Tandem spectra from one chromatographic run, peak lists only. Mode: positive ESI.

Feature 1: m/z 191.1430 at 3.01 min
191.143 : 100%
109.101 : 83%
135.080 : 61%
173.132 : 59%
107.086 : 43%
131.085 : 42%
121.101 : 38%
133.101 : 24%
105.963 : 23%
61.011 : 23%

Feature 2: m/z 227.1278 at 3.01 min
163.111 : 100%
135.117 : 69%
145.101 : 48%
95.086 : 43%
107.086 : 36%
167.003 : 34%
210.087 : 26%
93.070 : 26%
81.070 : 25%
121.101 : 24%

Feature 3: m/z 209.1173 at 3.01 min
95.086 : 100%
93.070 : 93%
135.117 : 74%
107.086 : 68%
145.101 : 59%
79.055 : 53%
81.070 : 49%
163.112 : 43%
67.055 : 34%
203.938 : 31%

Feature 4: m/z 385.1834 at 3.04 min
385.183 : 100%
114.091 : 19%
106.908 : 3%
338.205 : 3%
375.300 : 3%
180.958 : 3%
318.039 : 3%
229.263 : 3%
69.957 : 3%

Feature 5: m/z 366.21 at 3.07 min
153.077 : 100%
238.129 : 84%
298.151 : 73%
366.214 : 70%
306.192 : 53%
281.123 : 23%
280.140 : 7%
299.154 : 5%
69.070 : 5%
81.070 : 5%

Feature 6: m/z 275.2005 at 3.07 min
275.200 : 100%
133.101 : 77%
147.117 : 76%
105.070 : 67%
119.086 : 61%
91.055 : 41%
161.132 : 29%
81.070 : 25%
95.086 : 22%
93.070 : 19%

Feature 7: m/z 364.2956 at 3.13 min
60.056 : 100%
93.070 : 61%
107.086 : 53%
135.116 : 48%
194.165 : 45%
95.085 : 14%
364.292 : 13%
178.945 : 13%
72.056 : 11%
114.091 : 10%

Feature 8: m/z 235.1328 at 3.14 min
123.044 : 100%
63.995 : 14%
107.086 : 11%
93.070 : 9%
121.065 : 9%
147.080 : 8%
137.059 : 8%
119.086 : 7%
67.055 : 7%
161.132 : 7%

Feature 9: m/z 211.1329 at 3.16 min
147.117 : 100%
81.070 : 94%
119.086 : 54%
105.070 : 49%
123.117 : 42%
91.055 : 40%
67.055 : 38%
121.101 : 35%
157.101 : 33%
175.112 : 26%

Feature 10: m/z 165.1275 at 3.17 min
165.127 : 100%
147.117 : 94%
121.101 : 56%
81.070 : 48%
119.086 : 39%
105.070 : 39%
93.070 : 26%
91.055 : 21%
107.086 : 20%
115.964 : 20%

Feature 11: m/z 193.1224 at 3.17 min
175.112 : 100%
147.117 : 83%
157.101 : 71%
193.122 : 66%
133.101 : 42%
119.086 : 30%
91.055 : 28%
149.096 : 24%
105.070 : 22%
97.065 : 22%

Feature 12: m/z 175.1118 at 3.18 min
175.112 : 100%
157.101 : 36%
119.086 : 18%
133.101 : 14%
147.117 : 14%
91.055 : 13%
105.070 : 11%
129.070 : 9%
131.085 : 8%
67.055 : 7%

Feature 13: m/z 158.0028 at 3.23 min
106.992 : 100%
125.002 : 94%
128.951 : 34%
97.008 : 29%
55.935 : 28%
78.997 : 20%
135.945 : 17%
115.964 : 11%
146.961 : 9%
117.960 : 8%

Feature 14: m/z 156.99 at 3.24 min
125.002 : 100%
106.992 : 98%
115.964 : 49%
97.008 : 29%
78.997 : 18%
74.938 : 15%
133.974 : 8%
126.955 : 6%
92.948 : 5%
53.940 : 4%

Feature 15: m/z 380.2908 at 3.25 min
140.118 : 100%
98.097 : 28%
60.056 : 21%
348.264 : 17%
196.144 : 13%
93.070 : 9%
212.175 : 9%
81.070 : 8%
107.085 : 8%
109.101 : 7%

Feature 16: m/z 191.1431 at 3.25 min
191.143 : 100%
109.101 : 96%
107.086 : 93%
121.101 : 78%
173.132 : 69%
131.085 : 60%
133.101 : 52%
71.050 : 45%
147.117 : 42%
105.070 : 38%

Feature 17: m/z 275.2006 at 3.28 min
275.200 : 100%
133.101 : 88%
119.086 : 80%
105.070 : 78%
147.117 : 70%
81.070 : 45%
91.054 : 42%
202.086 : 39%
145.101 : 37%
93.070 : 37%

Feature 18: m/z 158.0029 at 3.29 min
106.992 : 100%
125.003 : 93%
128.951 : 37%
97.008 : 29%
55.935 : 28%
78.997 : 21%
135.945 : 18%
115.964 : 11%
146.961 : 9%
117.959 : 6%

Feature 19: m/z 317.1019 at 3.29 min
302.078 : 100%
317.101 : 46%
287.055 : 30%
273.075 : 21%
301.069 : 10%
303.081 : 10%
285.074 : 3%
284.068 : 3%
288.058 : 3%
271.060 : 3%

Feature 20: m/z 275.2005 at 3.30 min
133.101 : 100%
105.070 : 82%
275.200 : 77%
119.086 : 75%
147.117 : 71%
81.070 : 53%
91.055 : 49%
93.070 : 38%
67.055 : 36%
95.086 : 36%

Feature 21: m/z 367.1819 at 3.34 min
269.106 : 100%
331.158 : 68%
229.075 : 66%
349.169 : 56%
251.095 : 37%
255.091 : 26%
287.116 : 19%
247.086 : 18%
241.111 : 17%
81.070 : 16%

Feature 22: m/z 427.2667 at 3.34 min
427.267 : 100%
121.028 : 4%
166.968 : 2%
265.177 : 2%
129.106 : 2%

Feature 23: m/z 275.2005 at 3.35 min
133.101 : 100%
275.200 : 82%
119.086 : 73%
105.070 : 71%
147.117 : 61%
91.055 : 40%
81.070 : 38%
93.070 : 31%
107.086 : 31%
67.055 : 30%

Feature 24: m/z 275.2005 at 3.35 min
133.101 : 100%
105.070 : 83%
119.086 : 80%
275.200 : 72%
147.117 : 66%
91.055 : 49%
81.070 : 46%
93.070 : 39%
95.086 : 35%
107.086 : 35%

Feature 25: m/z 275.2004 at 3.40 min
275.200 : 100%
119.086 : 90%
105.070 : 85%
133.101 : 85%
147.117 : 76%
81.070 : 48%
91.055 : 47%
93.070 : 40%
95.086 : 36%
67.055 : 34%

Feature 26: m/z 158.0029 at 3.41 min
106.992 : 100%
125.003 : 93%
128.951 : 33%
97.008 : 28%
55.935 : 26%
78.997 : 19%
135.945 : 17%
115.964 : 10%
146.961 : 8%
90.948 : 6%

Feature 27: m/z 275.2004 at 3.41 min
105.070 : 100%
133.101 : 89%
275.200 : 79%
147.117 : 73%
119.086 : 69%
91.055 : 60%
81.070 : 48%
93.070 : 42%
95.086 : 42%
145.101 : 32%

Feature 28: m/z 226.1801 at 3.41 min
180.175 : 100%
83.086 : 71%
81.070 : 65%
95.086 : 59%
97.101 : 58%
163.148 : 57%
107.086 : 45%
69.070 : 38%
121.101 : 36%
226.180 : 31%

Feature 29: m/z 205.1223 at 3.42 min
145.101 : 100%
147.080 : 79%
163.112 : 59%
119.086 : 32%
121.101 : 24%
105.070 : 17%
205.122 : 16%
187.112 : 14%
81.070 : 9%
148.083 : 8%

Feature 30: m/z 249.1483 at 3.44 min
137.060 : 100%
107.086 : 15%
81.070 : 13%
111.044 : 9%
79.055 : 8%
109.065 : 7%
64.948 : 6%
138.063 : 6%
185.132 : 6%
135.081 : 6%

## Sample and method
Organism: Euphorbiaceae
MS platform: Q-Exactive Plus
Preparation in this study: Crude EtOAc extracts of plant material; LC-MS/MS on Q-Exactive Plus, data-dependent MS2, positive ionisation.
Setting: New Caledonia
Extract: ethyl acetate
Material: plant crude extract
Method: Q-Exactive Plus, ddMS2, positive mode
Data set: New Caledonian Euphorbiaceae part2
Accession: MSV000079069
